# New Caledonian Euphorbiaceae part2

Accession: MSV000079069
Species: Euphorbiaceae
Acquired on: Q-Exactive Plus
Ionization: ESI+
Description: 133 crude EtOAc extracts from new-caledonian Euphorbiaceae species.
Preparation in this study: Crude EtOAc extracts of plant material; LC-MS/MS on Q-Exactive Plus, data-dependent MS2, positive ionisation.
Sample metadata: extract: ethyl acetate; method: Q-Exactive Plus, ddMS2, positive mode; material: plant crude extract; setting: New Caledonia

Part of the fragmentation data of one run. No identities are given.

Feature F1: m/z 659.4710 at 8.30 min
质荷比	相对强度
375.199	0.03
376.204	0.01
659.470	1.00

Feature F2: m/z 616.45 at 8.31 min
质荷比	相对强度
331.172	0.03
332.177	0.01
616.448	1.00

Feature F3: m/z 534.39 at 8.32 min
质荷比	相对强度
117.034	0.03
145.029	0.42
146.032	0.06
177.055	1.00
178.058	0.17

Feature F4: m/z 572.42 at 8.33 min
质荷比	相对强度
287.146	0.04
288.149	0.01
572.422	1.00

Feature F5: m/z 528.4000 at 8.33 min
质荷比	相对强度
63.991	0.01
63.995	0.02
243.120	0.03
528.395	1.00

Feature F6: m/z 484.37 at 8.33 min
质荷比	相对强度
199.095	0.02
484.369	1.00

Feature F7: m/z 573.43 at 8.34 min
质荷比	相对强度
64.089	0.03
287.147	0.02
288.150	0.01
573.430	1.00

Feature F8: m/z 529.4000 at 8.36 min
质荷比	相对强度
89.060	0.01
97.102	0.01
243.121	0.01
529.405	1.00

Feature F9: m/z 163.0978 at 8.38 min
质荷比	相对强度
54.035	0.84
56.050	0.03
68.050	0.03
72.938	0.04
81.045	0.70
82.053	0.05
83.061	0.03
93.070	0.03
95.061	0.10
95.086	0.03
97.076	0.04
107.086	0.08
110.072	0.04
113.964	0.16
117.034	0.03
120.056	0.04
121.064	0.09
121.076	0.06
121.101	0.04
122.071	1.00
123.080	0.07
131.974	0.03
135.044	0.08
136.087	0.38
140.082	0.05
145.028	0.05
146.071	0.05
163.098	0.92

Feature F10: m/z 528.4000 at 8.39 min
质荷比	相对强度
63.971	0.04
89.060	0.02
243.120	0.03
528.395	1.00

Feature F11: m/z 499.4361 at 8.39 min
质荷比	相对强度
55.055	0.40
57.071	0.38
63.932	0.20
67.055	0.22
69.070	0.38
71.086	0.32
79.055	0.18
81.070	0.44
83.086	0.62
85.102	0.20
93.070	0.11
95.086	0.36
97.065	0.07
97.102	1.00
107.086	0.26
109.101	0.24
111.081	0.07
111.117	0.15
121.101	0.22
123.117	0.15
125.096	0.72
135.117	0.22
139.112	0.09
143.107	0.11
149.132	0.16
153.127	0.06
163.148	0.10
303.305	0.07

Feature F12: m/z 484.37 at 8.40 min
质荷比	相对强度
89.060	0.02
199.094	0.01
484.369	1.00

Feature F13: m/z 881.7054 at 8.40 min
质荷比	相对强度
81.070	0.01
95.086	0.01
597.435	0.04
881.696	1.00

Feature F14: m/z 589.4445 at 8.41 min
质荷比	相对强度
57.070	0.33
81.071	0.61
89.061	0.36
93.070	0.35
95.086	0.43
107.086	0.34
109.101	1.00
121.101	0.51
135.117	0.34
161.130	0.30
177.056	0.32
311.296	0.32
416.425	0.29

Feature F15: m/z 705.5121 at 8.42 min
质荷比	相对强度
81.070	0.01
93.070	0.01
95.086	0.02
105.070	0.01
107.086	0.01
109.102	0.01
119.086	0.01
121.101	0.01
133.102	0.01
135.117	0.01
547.435	0.01
705.512	1.00

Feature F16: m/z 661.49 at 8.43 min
质荷比	相对强度
660.474	0.24
661.485	1.00

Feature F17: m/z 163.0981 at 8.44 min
质荷比	相对强度
54.035	0.87
56.050	0.03
68.050	0.03
72.938	0.03
81.045	0.79
82.049	0.02
82.053	0.06
83.061	0.02
93.071	0.03
95.061	0.12
97.076	0.04
98.072	0.02
107.061	0.02
107.086	0.07
108.056	0.02
109.076	0.02
110.072	0.03
113.964	0.13
120.056	0.04
121.064	0.10
121.076	0.06
121.102	0.03
122.072	0.97
123.081	0.08
136.087	0.33
140.082	0.06
146.071	0.05
163.098	1.00

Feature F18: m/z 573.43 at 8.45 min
质荷比	相对强度
572.422	0.36
573.433	1.00

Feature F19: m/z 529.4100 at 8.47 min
质荷比	相对强度
96.775	0.01
529.407	1.00

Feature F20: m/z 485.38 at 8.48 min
质荷比	相对强度
57.071	0.01
71.086	0.01
89.060	0.01
485.381	1.00

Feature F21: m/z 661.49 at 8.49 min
质荷比	相对强度
57.070	0.01
89.060	0.02
95.086	0.01
133.086	0.01
661.485	1.00

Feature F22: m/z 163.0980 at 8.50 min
质荷比	相对强度
54.035	0.88
56.050	0.03
68.050	0.04
80.038	0.02
81.045	0.71
82.053	0.04
83.061	0.02
93.070	0.02
95.061	0.13
97.077	0.04
98.072	0.02
107.061	0.02
107.086	0.05
108.056	0.02
110.072	0.04
113.964	0.06
120.056	0.04
121.064	0.09
121.076	0.05
121.101	0.02
122.071	1.00
123.080	0.08
136.087	0.41
140.082	0.06
146.071	0.04
163.098	0.97

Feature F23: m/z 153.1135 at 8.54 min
质荷比	相对强度
56.050	0.03
58.066	0.04
59.061	0.05
68.050	0.09
69.045	0.04
70.066	0.18
71.061	0.07
72.045	0.04
72.081	0.04
82.066	0.03
83.061	0.05
84.081	0.03
85.077	0.16
94.066	0.03
95.061	0.22
97.076	0.06
109.076	0.11
110.072	0.22
111.056	0.03
111.080	0.14
111.092	0.30
112.087	0.65
113.107	0.03
122.072	0.04
126.103	0.05
135.092	0.03
136.087	0.37
153.113	1.00

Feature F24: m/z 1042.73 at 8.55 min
质荷比	相对强度
1041.728	0.87
1042.730	1.00

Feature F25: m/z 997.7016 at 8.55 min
质荷比	相对强度
997.701	1.00

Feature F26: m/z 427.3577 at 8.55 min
质荷比	相对强度
55.055	0.24
57.071	0.13
69.071	0.37
71.086	0.09
81.070	0.17
83.086	1.00
84.089	0.03
93.070	0.03
95.086	0.05
97.102	0.12
107.086	0.05
109.102	0.04
121.101	0.03
123.117	0.02
133.101	0.02
135.117	0.04
147.117	0.03
149.132	0.03
157.101	0.02
159.117	0.03
175.112	0.04
271.205	0.02
409.347	0.07
427.357	0.12

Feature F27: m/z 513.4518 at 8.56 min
质荷比	相对强度
55.055	0.27
57.071	0.56
67.055	0.39
69.071	1.00
71.086	0.49
79.055	0.18
81.070	0.93
83.050	0.13
83.086	0.53
85.102	0.26
89.060	0.11
93.070	0.52
95.086	0.83
97.065	0.32
97.102	0.71
107.086	0.21
109.101	0.47
111.117	0.27
121.101	0.84
123.117	0.17
125.096	0.11
125.133	0.09
135.117	0.31
139.112	0.85
149.132	0.28
157.123	0.10
163.148	0.17
177.165	0.10

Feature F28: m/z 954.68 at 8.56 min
质荷比	相对强度
953.675	0.95
954.678	1.00

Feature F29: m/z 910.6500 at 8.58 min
质荷比	相对强度
909.649	0.80
910.652	1.00

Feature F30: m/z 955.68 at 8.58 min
质荷比	相对强度
954.679	1.00
955.682	0.64

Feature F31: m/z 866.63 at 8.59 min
质荷比	相对强度
865.623	0.91
866.626	1.00

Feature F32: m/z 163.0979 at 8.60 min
质荷比	相对强度
54.035	0.90
56.050	0.02
68.050	0.03
80.038	0.02
80.050	0.02
81.045	0.74
82.053	0.05
83.061	0.04
95.061	0.13
97.077	0.04
98.072	0.03
107.061	0.02
107.086	0.04
108.056	0.02
110.072	0.03
113.964	0.06
120.056	0.05
121.064	0.09
121.076	0.06
122.072	1.00
123.079	0.05
136.087	0.45
140.082	0.05
146.071	0.07
163.098	0.99

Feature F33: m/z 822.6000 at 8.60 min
质荷比	相对强度
821.596	1.00
822.600	0.99

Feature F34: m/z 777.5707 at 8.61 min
质荷比	相对强度
777.570	1.00

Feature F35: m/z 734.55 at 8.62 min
质荷比	相对强度
733.544	1.00
734.548	0.77

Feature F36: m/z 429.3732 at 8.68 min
质荷比	相对强度
57.071	0.38
69.071	0.51
71.086	0.41
81.071	1.00
83.086	0.30
85.102	0.32
93.070	0.21
95.086	0.91
97.102	0.29
107.086	0.30
109.102	0.48
111.117	0.25
121.101	0.28
123.117	0.27
133.101	0.22
135.117	0.31
145.101	0.20
147.117	0.22
157.101	0.24
159.117	0.35
163.112	0.19
165.091	0.28
173.133	0.23
175.112	0.58
311.295	0.26
393.352	0.30
411.362	0.58
429.372	0.79

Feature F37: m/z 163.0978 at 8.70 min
质荷比	相对强度
54.035	0.92
68.050	0.02
80.037	0.03
81.045	0.73
82.053	0.04
83.061	0.02
95.061	0.12
97.076	0.04
98.072	0.02
107.061	0.02
107.086	0.02
110.071	0.02
113.964	0.07
120.056	0.03
121.064	0.09
121.076	0.06
122.071	1.00
123.080	0.07
136.087	0.46
140.082	0.06
146.071	0.03
163.098	0.96

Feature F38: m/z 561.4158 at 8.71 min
质荷比	相对强度
117.033	0.02
145.028	0.34
177.055	1.00
178.058	0.06

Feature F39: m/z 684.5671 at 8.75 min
质荷比	相对强度
55.055	0.03
57.071	0.31
69.071	0.05
71.087	0.26
73.066	0.09
83.087	0.05
85.102	0.19
87.045	0.07
89.061	1.00
97.102	0.05
117.092	0.02
133.087	0.24
177.114	0.03

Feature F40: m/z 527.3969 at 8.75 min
质荷比	相对强度
57.071	0.01
65.885	0.01
71.087	0.02
81.071	0.01
83.087	0.01
85.102	0.01
89.061	0.16
90.064	0.01
133.087	0.04
243.122	0.01
527.395	1.00

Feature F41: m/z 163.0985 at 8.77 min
质荷比	相对强度
54.035	0.90
55.038	0.02
68.050	0.03
80.038	0.03
81.045	0.71
82.053	0.05
95.061	0.13
97.076	0.06
107.061	0.03
107.086	0.02
110.072	0.02
113.964	0.10
120.056	0.04
121.064	0.08
121.076	0.06
122.072	1.00
123.079	0.06
136.087	0.49
140.082	0.06
146.071	0.04
163.098	1.00

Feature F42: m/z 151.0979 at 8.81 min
质荷比	相对强度
56.050	0.03
58.066	0.03
59.061	0.03
67.030	0.07
68.033	0.02
68.050	0.14
69.045	0.12
70.066	0.04
81.045	0.03
82.066	0.06
83.061	0.10
84.056	0.07
93.045	0.03
94.066	0.02
95.061	0.04
97.076	0.06
107.061	0.03
108.056	0.02
109.076	0.18
110.072	0.51
110.083	0.07
111.079	0.64
122.071	0.06
123.092	0.03
124.087	0.17
134.071	0.13
135.092	0.06
151.098	1.00

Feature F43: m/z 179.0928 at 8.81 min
质荷比	相对强度
56.014	0.43
56.050	0.03
68.050	0.07
69.045	0.02
83.061	0.02
95.061	0.27
96.056	0.06
97.040	0.27
97.076	0.07
109.077	0.03
110.072	0.12
111.092	0.05
112.087	0.05
120.056	0.05
121.076	0.04
122.071	0.03
123.092	0.02
124.087	0.03
136.087	0.15
137.082	1.00
137.107	0.04
138.066	0.02
138.086	0.04
138.102	0.09
139.098	0.03
161.082	0.06
162.102	0.08
179.093	0.22

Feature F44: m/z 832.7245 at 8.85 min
质荷比	相对强度
71.086	0.05
85.102	0.03
89.060	0.11
133.086	0.03
311.294	1.00
312.298	0.11

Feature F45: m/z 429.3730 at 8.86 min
质荷比	相对强度
57.071	0.18
69.071	0.06
71.086	0.14
81.070	0.07
83.086	0.05
85.102	0.09
95.086	0.08
109.102	0.05
137.096	0.04
149.096	0.09
163.112	0.13
164.084	0.04
165.091	1.00
166.095	0.06
175.112	0.06
177.091	0.13
187.113	0.03
191.107	0.14
205.123	0.13
219.138	0.05
311.294	0.03

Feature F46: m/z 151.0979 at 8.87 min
质荷比	相对强度
56.050	0.03
59.061	0.02
67.030	0.08
68.033	0.03
68.050	0.14
69.045	0.13
70.066	0.03
81.045	0.03
82.066	0.06
83.061	0.12
84.056	0.06
93.045	0.03
94.066	0.02
95.061	0.05
95.086	0.03
97.076	0.06
107.061	0.03
108.056	0.03
109.076	0.17
110.072	0.54
111.079	0.66
122.072	0.06
123.092	0.03
124.087	0.17
133.076	0.02
134.071	0.14
135.092	0.05
151.098	1.00

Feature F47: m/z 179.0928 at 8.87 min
质荷比	相对强度
56.014	0.51
56.050	0.03
68.050	0.07
69.045	0.03
70.066	0.03
83.061	0.03
95.061	0.25
96.056	0.04
97.040	0.33
97.076	0.07
109.076	0.04
110.072	0.10
111.092	0.04
112.087	0.07
120.055	0.06
121.076	0.03
122.072	0.04
124.087	0.04
136.087	0.15
137.082	1.00
137.107	0.05
138.086	0.03
138.102	0.11
139.098	0.04
139.110	0.03
161.082	0.06
162.102	0.10
179.093	0.22

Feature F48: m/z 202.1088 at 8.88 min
质荷比	相对强度
68.050	0.03
79.029	0.04
93.045	0.05
95.061	0.03
96.045	0.02
107.061	0.02
119.060	0.03
120.056	0.18
121.064	0.05
134.071	0.06
145.101	0.02
159.116	0.02
161.082	1.00
162.088	0.06
175.098	0.04
179.093	0.06
202.109	0.21

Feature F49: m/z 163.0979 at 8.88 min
质荷比	相对强度
54.035	0.89
68.050	0.02
72.938	0.02
80.037	0.04
81.045	0.71
82.053	0.04
83.061	0.03
95.061	0.10
97.076	0.04
98.072	0.02
107.061	0.02
107.086	0.03
109.076	0.02
110.072	0.02
113.964	0.11
120.056	0.03
121.064	0.08
121.076	0.06
122.072	1.00
123.081	0.06
136.087	0.49
140.082	0.06
146.072	0.04
163.098	0.94

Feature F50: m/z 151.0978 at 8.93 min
质荷比	相对强度
56.050	0.04
59.061	0.02
67.030	0.08
68.033	0.03
68.050	0.13
69.045	0.11
70.066	0.03
81.045	0.03
82.066	0.06
83.061	0.11
84.056	0.06
85.076	0.02
93.045	0.04
94.066	0.03
95.061	0.05
97.076	0.06
107.061	0.03
108.056	0.02
109.076	0.18
110.072	0.55
111.079	0.69
122.072	0.05
123.092	0.03
124.087	0.19
133.076	0.02
134.071	0.14
135.091	0.06
151.098	1.00

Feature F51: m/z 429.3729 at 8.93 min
质荷比	相对强度
55.055	0.03
57.071	0.18
69.070	0.05
71.086	0.14
81.070	0.07
83.086	0.03
85.102	0.09
95.086	0.08
97.102	0.03
107.086	0.02
109.101	0.04
137.096	0.02
139.075	0.03
149.096	0.11
159.117	0.03
163.112	0.14
164.083	0.06
165.091	1.00
166.095	0.06
173.132	0.03
175.112	0.06
177.091	0.13
177.127	0.03
187.111	0.03
191.107	0.17
201.127	0.03
205.122	0.12
219.138	0.04
